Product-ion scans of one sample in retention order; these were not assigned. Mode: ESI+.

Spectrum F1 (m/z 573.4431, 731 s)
98.121 ... 0.330
147.192 ... 0.289
227.072 ... 0.347
244.064 ... 0.266
261.248 ... 0.301
317.371 ... 1.000
318.374 ... 0.324
319.369 ... 0.607
439.381 ... 0.254
503.139 ... 0.301
530.798 ... 0.324
570.654 ... 0.376
570.810 ... 0.561
571.703 ... 0.358

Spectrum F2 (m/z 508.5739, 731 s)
131.155 ... 0.816
216.189 ... 0.796
269.276 ... 0.735
363.107 ... 0.776
364.117 ... 0.857
427.918 ... 0.898
465.781 ... 0.796
471.358 ... 0.857
480.792 ... 0.918
493.787 ... 1.000
505.558 ... 0.755
505.770 ... 0.837
505.812 ... 0.857
506.093 ... 0.857

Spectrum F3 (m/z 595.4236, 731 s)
159.051 ... 0.171
227.067 ... 0.370
295.091 ... 0.138
301.367 ... 0.639
317.374 ... 0.128
335.270 ... 0.128
339.364 ... 1.000
340.370 ... 0.257
431.139 ... 0.348
493.796 ... 0.165
507.821 ... 0.153
558.845 ... 0.202
581.424 ... 0.141
592.174 ... 0.202

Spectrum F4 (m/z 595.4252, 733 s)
159.045 ... 0.288
184.980 ... 0.108
227.068 ... 0.242
255.007 ... 0.185
301.363 ... 0.511
319.379 ... 0.106
321.017 ... 0.144
339.362 ... 1.000
340.365 ... 0.173
357.253 ... 0.108
363.106 ... 0.113
372.356 ... 0.118
506.811 ... 0.106
592.806 ... 0.132

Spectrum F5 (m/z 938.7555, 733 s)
227.067 ... 1.000
295.096 ... 0.179
301.365 ... 0.149
339.362 ... 0.173
363.112 ... 0.222
431.124 ... 0.139
595.732 ... 0.128
607.552 ... 0.130
609.529 ... 0.139
635.194 ... 0.220
660.571 ... 0.134
663.576 ... 0.141
936.023 ... 0.141
937.021 ... 0.173

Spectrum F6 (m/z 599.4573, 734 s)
159.043 ... 0.212
227.064 ... 1.000
228.071 ... 0.133
295.087 ... 0.146
301.362 ... 0.100
317.365 ... 0.392
318.368 ... 0.193
363.108 ... 0.349
431.128 ... 0.219
499.153 ... 0.156
567.177 ... 0.127
596.732 ... 0.419
596.929 ... 0.152
597.743 ... 0.106

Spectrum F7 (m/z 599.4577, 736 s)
159.042 ... 0.333
227.063 ... 1.000
228.069 ... 0.162
260.043 ... 0.123
295.082 ... 0.262
317.363 ... 0.356
318.372 ... 0.098
363.102 ... 0.481
365.113 ... 0.086
431.121 ... 0.113
558.830 ... 0.088
596.891 ... 0.159
597.890 ... 0.119
597.926 ... 0.110

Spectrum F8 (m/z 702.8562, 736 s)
123.102 ... 0.084
159.041 ... 0.426
163.076 ... 0.084
217.233 ... 0.113
227.063 ... 1.000
249.070 ... 0.095
295.081 ... 0.088
328.066 ... 0.090
363.101 ... 0.298
431.125 ... 0.609
432.126 ... 0.159
499.139 ... 0.272
563.639 ... 0.150
567.156 ... 0.212

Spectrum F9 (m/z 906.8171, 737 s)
159.042 ... 0.183
227.063 ... 1.000
363.098 ... 0.397
431.121 ... 0.322
433.124 ... 0.131
448.106 ... 0.139
499.145 ... 0.135
538.513 ... 0.173
539.526 ... 0.135
635.179 ... 0.264
703.196 ... 0.260
771.224 ... 0.343
839.250 ... 0.158
888.941 ... 0.127

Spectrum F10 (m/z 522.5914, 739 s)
227.063 ... 0.325
321.023 ... 0.227
363.105 ... 0.295
389.052 ... 0.363
457.056 ... 0.282
506.764 ... 0.329
519.680 ... 0.256
519.758 ... 0.299
520.081 ... 0.222
520.575 ... 0.235
520.830 ... 1.000

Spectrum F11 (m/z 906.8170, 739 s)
159.040 ... 0.249
227.061 ... 1.000
228.072 ... 0.118
295.081 ... 0.111
363.109 ... 0.132
431.119 ... 0.156
499.142 ... 0.181
567.161 ... 0.116
625.569 ... 0.113
635.184 ... 0.403
703.201 ... 0.123
771.218 ... 0.338
904.064 ... 0.147
904.998 ... 0.224

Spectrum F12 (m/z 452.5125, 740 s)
159.047 ... 0.410
165.008 ... 0.328
227.062 ... 1.000
229.069 ... 0.467
252.996 ... 0.549
259.145 ... 0.369
260.159 ... 0.312
261.157 ... 0.328
278.219 ... 0.336
371.002 ... 0.385
373.318 ... 0.320
385.365 ... 0.312
423.444 ... 0.312
449.513 ... 0.418

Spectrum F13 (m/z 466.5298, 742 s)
181.211 ... 0.415
227.059 ... 0.736
245.303 ... 0.330
321.381 ... 0.462
396.986 ... 0.519
421.927 ... 0.557
461.790 ... 0.377
464.504 ... 0.264
464.703 ... 0.283
464.739 ... 1.000

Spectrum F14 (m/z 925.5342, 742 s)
227.061 ... 0.579
363.101 ... 0.421
553.492 ... 0.500
554.498 ... 0.373
571.503 ... 0.369
572.502 ... 0.329
597.497 ... 0.516
603.546 ... 0.484
629.537 ... 0.774
646.578 ... 0.325
647.559 ... 1.000
839.241 ... 0.365
922.026 ... 0.389
924.007 ... 0.722

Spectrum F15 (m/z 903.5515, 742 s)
159.043 ... 0.234
227.061 ... 0.960
363.099 ... 0.239
531.494 ... 0.223
547.494 ... 0.245
564.514 ... 0.216
607.548 ... 1.000
608.552 ... 0.193
609.551 ... 0.191
623.551 ... 0.201
625.564 ... 0.469
635.186 ... 0.210
771.221 ... 0.281
772.220 ... 0.196

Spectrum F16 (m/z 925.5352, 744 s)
227.060 ... 0.824
553.484 ... 0.851
554.486 ... 0.656
571.512 ... 1.000
597.496 ... 0.775
598.495 ... 0.450
603.552 ... 0.431
604.555 ... 0.466
629.537 ... 0.344
630.543 ... 0.412
646.575 ... 0.359
647.557 ... 0.893
648.552 ... 0.282
649.552 ... 0.298

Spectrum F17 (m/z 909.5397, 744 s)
159.038 ... 0.308
227.061 ... 1.000
363.104 ... 0.284
431.116 ... 0.172
499.145 ... 0.204
537.484 ... 0.176
538.485 ... 0.179
555.499 ... 0.254
581.489 ... 0.288
587.545 ... 0.258
613.528 ... 0.189
631.548 ... 0.372
635.171 ... 0.361
703.203 ... 0.232

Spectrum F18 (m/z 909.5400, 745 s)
227.061 ... 1.000
363.102 ... 0.247
431.124 ... 0.175
499.137 ... 0.173
537.482 ... 0.283
555.512 ... 0.179
567.160 ... 0.193
581.493 ... 0.267
587.550 ... 0.237
609.557 ... 0.153
613.540 ... 0.171
631.554 ... 0.484
703.201 ... 0.245
771.214 ... 0.265

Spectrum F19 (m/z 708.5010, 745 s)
227.060 ... 0.254
383.320 ... 0.130
439.415 ... 0.298
441.161 ... 0.126
495.503 ... 1.000
496.504 ... 0.388
551.590 ... 0.407
552.591 ... 0.203
553.595 ... 0.132
607.682 ... 0.322
663.772 ... 0.762
664.771 ... 0.194
665.770 ... 0.151
705.468 ... 0.122

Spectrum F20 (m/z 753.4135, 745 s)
146.186 ... 0.076
147.190 ... 0.050
175.024 ... 0.077
227.063 ... 0.148
256.248 ... 0.052
363.103 ... 0.064
448.126 ... 0.070
499.129 ... 0.073
685.763 ... 1.000
686.770 ... 0.372
687.772 ... 0.116
695.351 ... 0.055
709.721 ... 0.086
751.875 ... 0.058

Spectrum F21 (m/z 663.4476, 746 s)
159.046 ... 0.109
227.059 ... 0.174
363.096 ... 0.180
383.325 ... 0.207
439.413 ... 0.482
440.421 ... 0.271
495.505 ... 1.000
496.498 ... 0.209
497.498 ... 0.106
551.589 ... 0.194
552.595 ... 0.161
607.682 ... 0.383
608.689 ... 0.195
661.778 ... 0.185

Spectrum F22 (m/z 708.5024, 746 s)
159.039 ... 0.095
227.062 ... 0.098
243.048 ... 0.085
439.413 ... 0.273
453.434 ... 0.087
495.503 ... 1.000
496.512 ... 0.318
551.596 ... 0.487
552.597 ... 0.193
607.678 ... 0.190
663.774 ... 0.637
663.854 ... 0.103
664.786 ... 0.438
665.776 ... 0.157

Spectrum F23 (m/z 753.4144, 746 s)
146.187 ... 0.071
159.037 ... 0.062
227.062 ... 0.168
363.101 ... 0.059
430.080 ... 0.045
431.124 ... 0.042
448.114 ... 0.042
685.765 ... 1.000
686.769 ... 0.494
687.772 ... 0.085
703.777 ... 0.062
710.723 ... 0.061
711.735 ... 0.053
712.725 ... 0.072

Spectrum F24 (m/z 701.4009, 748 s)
159.041 ... 0.165
227.063 ... 0.603
289.064 ... 0.063
295.085 ... 0.125
363.103 ... 0.362
390.890 ... 0.060
431.122 ... 1.000
432.127 ... 0.138
448.120 ... 0.058
499.143 ... 0.282
551.575 ... 0.058
567.163 ... 0.284
635.166 ... 0.075
685.757 ... 0.102

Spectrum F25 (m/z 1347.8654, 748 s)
685.767 ... 1.000
686.770 ... 0.489
687.778 ... 0.100

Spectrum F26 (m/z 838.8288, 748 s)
159.044 ... 0.217
173.163 ... 0.157
174.213 ... 0.172
175.211 ... 0.260
176.228 ... 0.155
177.226 ... 0.135
227.060 ... 1.000
289.061 ... 0.143
363.102 ... 0.182
431.125 ... 0.285
499.142 ... 0.181
567.162 ... 0.486
635.180 ... 0.272
703.202 ... 0.213

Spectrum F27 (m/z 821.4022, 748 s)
157.175 ... 0.078
159.043 ... 0.059
161.185 ... 0.213
162.075 ... 0.059
162.209 ... 0.064
227.061 ... 0.196
431.128 ... 0.086
449.484 ... 0.059
504.673 ... 0.068
685.767 ... 1.000
685.847 ... 0.124
686.768 ... 0.571
687.773 ... 0.211
688.778 ... 0.082

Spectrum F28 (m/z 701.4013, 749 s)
159.040 ... 0.156
227.059 ... 0.580
287.829 ... 0.041
346.059 ... 0.042
363.100 ... 0.217
431.121 ... 1.000
432.123 ... 0.129
433.123 ... 0.052
499.140 ... 0.261
534.836 ... 0.050
567.159 ... 0.125
635.177 ... 0.065
682.784 ... 0.053
685.764 ... 0.061

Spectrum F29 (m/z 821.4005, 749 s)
158.174 ... 0.055
161.188 ... 0.131
162.188 ... 0.072
227.061 ... 0.218
337.316 ... 0.054
381.090 ... 0.054
411.296 ... 0.058
431.114 ... 0.066
685.761 ... 1.000
686.766 ... 0.751
687.767 ... 0.178
703.843 ... 0.059
709.150 ... 0.059
754.793 ... 0.055

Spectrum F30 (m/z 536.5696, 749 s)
224.012 ... 1.000
227.069 ... 0.849
305.034 ... 0.679
330.365 ... 0.755
336.359 ... 0.886
379.076 ... 0.755
447.092 ... 0.736
453.878 ... 0.905
476.045 ... 0.943
518.630 ... 0.698
527.591 ... 0.717
533.580 ... 0.811
534.592 ... 0.773
534.776 ... 0.962

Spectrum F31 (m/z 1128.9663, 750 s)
159.038 ... 0.065
227.059 ... 0.376
333.378 ... 0.072
363.100 ... 0.095
448.116 ... 0.083
466.758 ... 1.000
467.761 ... 0.557
468.760 ... 0.168
473.135 ... 0.079
499.139 ... 0.071
685.757 ... 0.088
831.883 ... 0.075
957.889 ... 0.080
993.219 ... 0.071

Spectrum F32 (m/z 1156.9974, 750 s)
227.058 ... 0.171
363.095 ... 0.065
405.098 ... 0.065
431.113 ... 0.100
494.802 ... 1.000
495.802 ... 0.328
496.138 ... 0.055
496.806 ... 0.109
499.140 ... 0.127
516.153 ... 0.067
685.759 ... 0.078
686.753 ... 0.053
824.275 ... 0.056
1085.306 ... 0.053

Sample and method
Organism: Cyanobacteria
MS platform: maXis
Preparation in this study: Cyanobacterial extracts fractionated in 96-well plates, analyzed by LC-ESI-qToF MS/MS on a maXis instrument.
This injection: method: LC-ESI-qToF MS/MS, maXis
Project: Cyanobacteria
